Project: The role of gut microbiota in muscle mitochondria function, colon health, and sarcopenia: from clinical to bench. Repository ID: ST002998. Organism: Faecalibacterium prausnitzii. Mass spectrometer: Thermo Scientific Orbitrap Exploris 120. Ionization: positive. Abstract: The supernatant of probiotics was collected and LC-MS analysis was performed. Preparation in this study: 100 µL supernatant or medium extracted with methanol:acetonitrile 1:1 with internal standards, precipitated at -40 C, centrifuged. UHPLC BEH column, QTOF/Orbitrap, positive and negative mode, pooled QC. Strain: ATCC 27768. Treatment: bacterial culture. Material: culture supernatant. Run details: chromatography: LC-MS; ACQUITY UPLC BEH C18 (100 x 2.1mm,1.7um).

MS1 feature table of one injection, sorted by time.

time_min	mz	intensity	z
0.46	231.1	9.4e5	-
0.46	90.1	9.2e5	-
0.46	335.2	8.1e5	-
0.46	254.2	7.9e5	-
0.46	207.1	7.3e5	-
0.46	190.1	7.1e5	-
0.46	328.2	7.0e5	1
0.46	266.2	5.5e5	-
0.46	317.2	4.7e5	-
0.46	201.1	4.3e5	-
0.47	311.1	2.8e6	1
0.47	163.1	2.6e6	-
0.47	226.1	2.2e6	-
0.47	205.1	1.8e6	1
0.47	253.2	1.8e6	-
0.47	318.1	1.6e6	-
0.47	277.2	1.5e6	1
0.47	120.1	1.3e6	-
0.47	850.7	8.8e5	-
0.47	247.1	7.6e5	-
0.47	112.1	6.9e5	-
0.47	121.1	5.1e5	-
0.47	248.1	5.0e5	-
0.47	308.2	4.6e5	-
0.47	270.1	4.2e5	-
0.47	848.6	3.2e5	-
0.47	318.3	3.2e5	-
0.48	343.1	2.9e6	-
0.48	274.1	1.3e6	-
0.48	366.2	9.7e5	-
0.48	822.6	9.6e5	-
0.48	242.2	7.0e5	-
0.48	359.1	5.3e5	-
0.48	122.1	4.0e5	-
0.48	216.1	3.8e5	-
0.48	660.0	2.8e5	-
0.50	115.0	3.4e6	-
0.50	228.1	2.4e6	-
0.50	230.1	6.8e5	-
0.50	377.2	4.4e5	-
0.50	314.2	3.1e5	-
0.50	768.6	2.3e5	-
0.51	258.1	2.4e6	-
0.51	521.2	1.8e6	1
0.51	610.3	1.3e6	-
0.51	327.2	6.9e5	-
0.51	372.1	4.6e5	-
0.51	295.1	4.5e5	-
0.52	214.1	2.8e6	-
0.52	296.2	2.3e6	1
0.52	279.1	2.1e6	-
0.52	244.2	1.2e6	-
0.52	272.1	1.0e6	-
0.52	151.1	9.5e5	-
0.52	89.1	3.0e5	-
0.52	939.0	2.6e5	-
0.53	174.1	3.3e6	-
0.53	186.1	1.8e6	-
0.53	256.2	5.7e5	-
0.53	236.1	4.7e5	-
0.54	130.1	1.3e6	-
0.54	107.1	7.0e5	-
0.54	189.1	5.6e5	-
0.55	108.0	2.6e6	-
0.55	161.1	7.7e5	-
0.55	313.2	4.3e5	-
0.55	439.3	3.6e5	-
0.55	356.2	2.7e5	-
0.56	511.3	2.8e6	1
0.56	300.2	2.3e6	-
0.56	288.1	2.3e6	1
0.56	155.1	2.1e6	-
0.56	283.2	1.8e6	-
0.56	290.3	1.6e6	-
0.56	331.1	1.1e6	-
0.56	260.1	8.1e5	-
0.56	104.1	3.1e5	-
0.56	328.2	2.9e5	-
0.57	316.1	1.2e6	-
0.57	294.1	6.5e5	-
0.57	304.2	5.8e5	-
0.57	551.2	5.4e5	1
0.57	271.2	4.0e5	-
0.57	338.1	3.0e5	-
0.57	333.2	2.9e5	-
0.57	98.1	2.5e5	-
0.58	173.1	3.7e6	-
0.58	344.2	2.9e6	-
0.58	321.2	2.4e6	1
0.58	165.1	1.9e6	-
0.59	200.1	1.7e6	-
0.59	380.2	2.5e5	-
0.61	388.3	3.2e6	1
0.61	188.1	1.7e6	-
0.61	424.2	5.3e5	1
0.61	428.2	4.2e5	-
0.62	249.1	1.9e6	-
0.62	176.1	1.9e6	-
0.62	178.1	1.7e6	-
0.62	281.1	8.0e5	-
0.62	241.1	6.7e5	-
0.62	231.1	4.5e5	-
0.62	472.3	4.4e5	-
0.62	387.2	4.4e5	-
0.62	319.2	4.2e5	-
0.63	345.2	3.2e6	1
0.63	233.1	2.5e6	-
0.63	432.3	2.5e6	1
0.63	177.1	1.5e6	-
0.63	301.2	1.3e6	-
0.63	367.1	1.2e6	1
0.63	194.1	1.1e6	-
0.63	394.2	1.1e6	1
0.63	335.2	8.9e5	1
0.63	216.1	7.9e5	-
0.63	330.2	6.2e5	-
0.63	303.1	5.5e5	-
0.63	375.2	5.0e5	-
0.63	71.0	4.3e5	-
0.63	208.1	3.8e5	-
0.63	160.1	3.5e5	-
0.63	325.2	2.8e5	-
0.63	222.1	2.7e5	-
0.63	490.3	2.7e5	-
0.63	383.1	2.6e5	-
0.63	275.1	2.5e5	-
0.63	399.2	2.3e5	-
0.63	70.1	2.2e5	-
0.64	116.1	2.8e6	-
0.64	307.2	2.2e6	1
0.64	360.2	1.7e6	1
0.64	353.2	1.3e6	1
0.64	270.2	1.2e6	-
0.64	315.2	8.9e5	-
0.64	147.1	8.4e5	-
0.64	257.2	7.7e5	-
0.64	274.1	7.6e5	-
0.64	339.2	6.8e5	1
0.64	388.4	5.6e5	-
0.64	516.3	5.1e5	-
0.64	352.2	4.0e5	-
0.64	334.2	3.9e5	-
0.64	341.2	3.7e5	-
0.64	248.1	3.7e5	-
0.64	382.2	3.3e5	-
0.65	190.1	1.4e6	-
0.65	99.1	1.2e6	-
0.65	455.3	1.1e6	1
0.65	364.2	6.0e5	-
0.65	290.1	3.7e5	-
0.66	284.1	2.7e6	-
0.66	254.1	2.7e6	-
0.66	156.1	2.0e6	-
0.66	476.3	1.7e6	1
0.66	469.3	1.2e6	1
0.66	291.1	9.4e5	-
0.66	313.2	4.5e5	-
0.66	371.2	4.1e5	-
0.66	289.1	3.9e5	-
0.66	187.1	3.9e5	-
0.66	351.2	3.2e5	-
0.66	560.3	3.1e5	-
0.67	268.2	2.8e6	-
0.67	255.1	2.5e6	1
0.67	305.2	2.0e6	1
0.67	175.1	1.7e6	-
0.67	181.1	1.3e6	-
0.67	292.1	8.5e5	-
0.67	503.3	8.2e5	-
0.67	390.2	7.4e5	-
0.67	203.1	7.0e5	-
0.67	525.2	4.3e5	-
0.67	232.1	3.8e5	-
0.67	489.2	3.4e5	-
0.67	318.2	3.1e5	-
0.68	157.1	1.3e6	-
0.68	520.3	1.2e6	-
0.68	295.1	6.7e5	-
0.68	384.2	3.2e5	-
0.69	280.1	2.1e6	-
0.69	505.3	2.1e6	-
0.69	483.3	1.6e6	1
0.69	523.4	1.0e6	1
0.69	234.1	9.2e5	-
0.69	113.1	5.6e5	-
0.69	355.2	3.9e5	-
0.69	671.4	2.3e5	-
0.71	186.1	2.4e6	-
0.71	202.2	1.4e6	-
0.71	564.4	7.1e5	-
0.71	634.4	3.8e5	-
0.72	259.1	3.7e6	-
0.72	345.2	2.0e6	-
0.72	298.1	1.6e6	-
0.72	367.1	7.6e5	-
0.72	316.2	2.3e5	-
0.73	132.1	1.6e6	-
0.73	314.1	4.2e5	-
0.73	129.1	4.1e5	-
0.73	539.3	3.7e5	-
